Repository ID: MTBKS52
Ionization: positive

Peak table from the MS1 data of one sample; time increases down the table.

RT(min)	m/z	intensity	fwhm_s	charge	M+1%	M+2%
11.58	553.238	1.6e1	3	-	-	-
11.59	111.524	3.5e1	11	-	-	-
11.59	573.216	1.2e1	3	-	-	-
11.59	497.279	3.1e1	7	-	-	-
11.60	309.024	1.8e1	3	-	-	-
11.60	178.988	8.1e0	4	-	-	-
11.61	130.969	1.9e1	3	-	-	-
11.62	130.015	1.5e1	6	-	-	-
11.63	165.988	1.5e1	10	-	-	-
11.64	597.263	3.0e1	4	-	-	-
11.64	516.313	7.1e0	5	-	-	-
11.64	204.143	6.6e0	7	-	-	-
11.64	521.317	1.9e1	2	-	-	-
11.64	286.105	1.7e1	4	-	-	-
11.64	101.075	1.2e1	3	-	-	-
11.64	140.992	1.1e1	4	-	-	-
11.65	195.993	8.1e0	3	-	-	-
11.66	619.238	1.7e1	5	-	-	-
11.67	153.975	9.1e0	5	-	-	-
11.67	108.968	7.1e0	4	-	-	-
11.67	229.147	6.1e0	3	-	-	-
11.68	598.255	1.3e1	3	-	-	-
11.68	110.521	6.8e0	3	-	-	-
11.69	165.992	1.4e1	4	-	-	-
11.69	163.988	7.1e0	7	-	-	-
11.70	182.971	3.7e1	3	-	-	-
11.70	366.356	2.1e1	5	-	-	-
11.70	113.018	1.8e1	7	-	-	-
11.70	338.272	1.0e1	5	-	-	-
11.71	137.970	1.3e1	6	-	-	-
11.71	145.964	1.2e1	6	-	-	-
11.72	102.030	1.5e1	4	-	-	-
11.72	142.975	8.1e0	4	-	-	-
11.73	143.962	2.4e1	5	-	-	-
11.73	115.971	2.3e1	23	-	-	-
11.74	117.964	1.1e1	14	-	-	-
11.74	110.526	7.1e0	6	-	-	-
11.75	332.324	1.3e1	3	-	-	-
11.75	184.989	3.5e1	6	-	-	-
11.76	111.987	1.1e1	6	-	-	-
11.76	145.961	1.0e1	4	-	-	-
11.77	115.967	2.0e1	3	-	-	-
11.78	100.018	1.2e1	7	-	-	-
11.78	169.973	1.1e1	4	-	-	-
11.78	1102.740	1.0e1	2	-	-	-
11.80	523.251	4.8e1	9	-	-	-
11.80	130.971	2.2e1	10	-	-	-
11.81	184.985	3.8e1	13	-	-	-
11.81	130.014	1.3e1	4	-	-	-
11.81	156.993	9.4e0	7	-	-	-
11.81	101.512	6.7e0	4	-	-	-
11.82	139.992	4.3e1	13	-	-	-
11.82	115.971	2.8e1	9	-	-	-
11.83	178.985	5.5e0	4	-	-	-
11.84	139.990	5.0e1	7	-	-	-
11.84	241.883	1.9e1	12	-	-	-
11.84	102.028	8.1e0	5	-	-	-
11.85	113.021	2.3e1	10	-	-	-
11.85	530.220	9.1e0	5	-	-	-
11.86	336.256	1.5e1	6	-	-	-
11.86	159.970	9.1e0	4	-	-	-
11.86	184.988	4.0e1	4	-	-	-
11.86	563.169	1.1e1	4	-	-	-
11.87	471.224	4.0e1	8	-	-	-
11.87	126.968	6.1e0	5	-	-	-
11.88	101.077	1.7e1	5	-	-	-
11.89	471.234	3.5e1	4	-	-	-
11.89	144.984	1.0e1	6	-	-	-
11.89	100.963	6.1e0	4	-	-	-
11.90	186.966	4.0e1	9	-	-	-
11.90	153.959	8.4e0	7	-	-	-
11.91	124.962	6.1e0	2	-	-	-
11.92	529.226	2.7e1	8	-	-	-
11.92	158.006	2.2e1	5	-	-	-
11.92	117.964	1.2e1	2	-	-	-
11.92	405.137	6.1e0	10	-	-	-
11.92	130.967	1.9e1	4	-	-	-
11.92	145.952	1.4e1	8	-	-	-
11.92	102.131	9.0e0	5	-	-	-
11.93	140.997	2.7e1	3	-	-	-
11.93	100.013	1.0e1	4	-	-	-
11.94	110.024	4.1e1	81	-	-	-
11.94	101.015	7.1e0	4	-	-	-
11.94	101.516	6.1e0	4	-	-	-
11.96	182.974	3.5e1	6	-	-	-
11.97	110.527	5.1e0	6	-	-	-
11.97	158.010	2.4e1	6	-	-	-
11.98	108.026	6.1e0	7	-	-	-
11.99	112.525	2.0e1	5	-	-	-
11.99	144.979	1.0e1	4	-	-	-
11.99	259.890	6.1e0	4	-	-	-
12.00	184.986	3.9e1	7	-	-	-
12.00	143.966	2.8e1	5	-	-	-
12.00	115.972	2.6e1	8	-	-	-
12.01	223.986	2.2e1	6	-	-	-
12.02	117.971	9.7e0	5	-	-	-
12.03	130.015	1.2e1	4	-	-	-
12.03	165.993	1.9e1	9	-	-	-
12.03	101.074	1.4e1	6	-	-	-
12.04	112.521	2.1e1	9	-	-	-
12.04	241.885	2.1e1	5	-	-	-
12.04	114.021	7.1e0	2	-	-	-
12.05	184.983	4.4e1	4	-	-	-
12.05	335.260	2.2e1	3	-	-	-
12.05	130.974	2.1e1	7	-	-	-
12.05	337.263	1.0e1	4	-	-	-
12.05	153.955	7.1e0	3	-	-	-
12.05	417.213	7.1e0	4	-	-	-
12.05	331.271	5.1e0	5	-	-	-
12.06	141.990	2.6e1	7	-	-	-
12.06	100.018	1.3e1	16	-	-	-
12.07	182.969	4.3e1	11	-	-	-
12.07	314.894	6.1e0	4	-	-	-
12.08	144.987	9.1e0	5	-	-	-
12.08	126.966	7.1e0	4	-	-	-
12.08	101.011	7.1e0	4	-	-	-
12.09	140.958	1.5e1	3	-	-	-
12.09	142.987	1.3e1	4	-	-	-
12.09	159.972	9.4e0	4	-	-	-
12.09	650.185	8.1e0	5	-	-	-
12.09	341.909	6.4e0	4	-	-	-
12.10	141.962	4.7e1	14	-	-	-
12.10	142.995	1.2e1	8	-	-	-
12.10	651.171	1.0e1	4	-	-	-
12.10	314.894	6.1e0	4	-	-	-
12.11	115.971	3.3e1	8	-	-	-
12.11	185.983	6.0e0	5	-	-	-
12.12	653.172	1.1e1	6	-	-	-
12.13	650.173	8.1e0	5	-	-	-
12.13	262.142	1.1e1	4	-	-	-
12.14	143.962	3.3e1	6	-	-	-
12.14	436.267	1.0e1	3	-	-	-
12.15	186.970	3.3e1	4	-	-	-
12.15	651.162	7.1e0	5	-	-	-
12.16	597.266	3.8e1	7	-	-	-
12.16	128.956	2.3e1	11	-	-	-
12.16	111.982	1.2e1	4	-	-	-
12.16	171.997	6.1e0	4	-	-	-
12.18	182.983	2.8e1	6	-	-	-
12.19	580.269	2.5e1	3	-	-	-
12.19	223.987	2.4e1	5	-	-	-
12.19	137.967	1.5e1	6	-	-	-
12.19	125.970	9.1e0	7	-	-	-
12.20	498.324	3.5e1	7	-	-	-
12.20	108.025	7.1e0	5	-	-	-
12.21	100.514	4.3e1	46	-	-	-
12.21	518.287	1.4e1	5	-	-	-
12.22	639.112	6.1e0	3	-	-	-
12.23	154.968	1.7e1	3	-	-	-
12.24	165.990	1.9e1	5	-	-	-
12.24	101.075	1.2e1	8	-	-	-
12.24	113.020	2.3e1	23	-	-	-
12.25	115.969	2.8e1	8	-	-	-
12.25	112.522	2.2e1	9	-	-	-
12.25	169.972	7.9e0	4	-	-	-
12.26	545.330	9.3e0	3	-	-	-
12.27	101.014	1.0e1	6	-	-	-
12.28	102.509	6.3e0	4	-	-	-
12.29	101.518	8.1e0	4	-	-	-
12.30	100.017	1.2e1	4	-	-	-
12.31	138.986	5.8e0	4	-	-	-
12.32	115.974	2.3e1	7	-	-	-
12.32	125.973	1.4e1	4	-	-	-
12.32	111.985	1.1e1	5	-	-	-
12.32	183.965	9.1e0	5	-	-	-
12.32	520.306	5.1e0	2	-	-	-
12.33	141.961	4.1e1	2	-	-	-
12.34	155.969	9.1e0	4	-	-	-
12.34	112.973	8.1e0	2	-	-	-
12.35	128.957	2.0e1	9	-	-	-
12.36	433.216	7.4e0	5	-	-	-
12.36	114.018	7.1e0	3	-	-	-
12.36	109.524	7.1e0	10	-	-	-
12.37	125.968	1.2e1	3	-	-	-
12.39	101.074	1.3e1	4	-	-	-
12.40	140.958	1.6e1	8	-	-	-
12.40	100.961	6.1e0	4	-	-	-
12.41	156.992	1.7e1	5	-	-	-
12.41	340.350	1.1e1	4	-	-	-
12.42	144.985	1.1e1	5	-	-	-
12.43	143.962	4.2e1	7	-	-	-
12.43	101.516	8.6e0	5	-	-	-
12.44	158.007	2.4e1	4	-	-	-
12.44	100.015	1.3e1	3	-	-	-
12.45	101.079	2.1e1	5	-	-	-
12.46	158.966	5.0e1	16	-	-	-
12.46	480.279	3.7e1	6	-	-	-
12.46	140.999	2.7e1	14	-	-	-
12.46	108.025	7.1e0	3	-	-	-
12.47	480.291	4.6e1	5	-	-	-
12.47	112.522	2.2e1	11	-	-	-
12.47	128.954	2.1e1	6	-	-	-
12.47	124.961	6.1e0	3	-	-	-
12.48	101.014	1.0e1	5	-	-	-
12.50	186.973	3.6e1	3	-	-	-
12.52	130.971	1.5e1	19	-	-	-
12.52	241.885	1.9e1	4	-	-	-
12.52	340.336	1.7e1	5	-	-	-
12.52	110.524	9.1e0	4	-	-	-
12.52	412.183	7.1e0	4	-	-	-
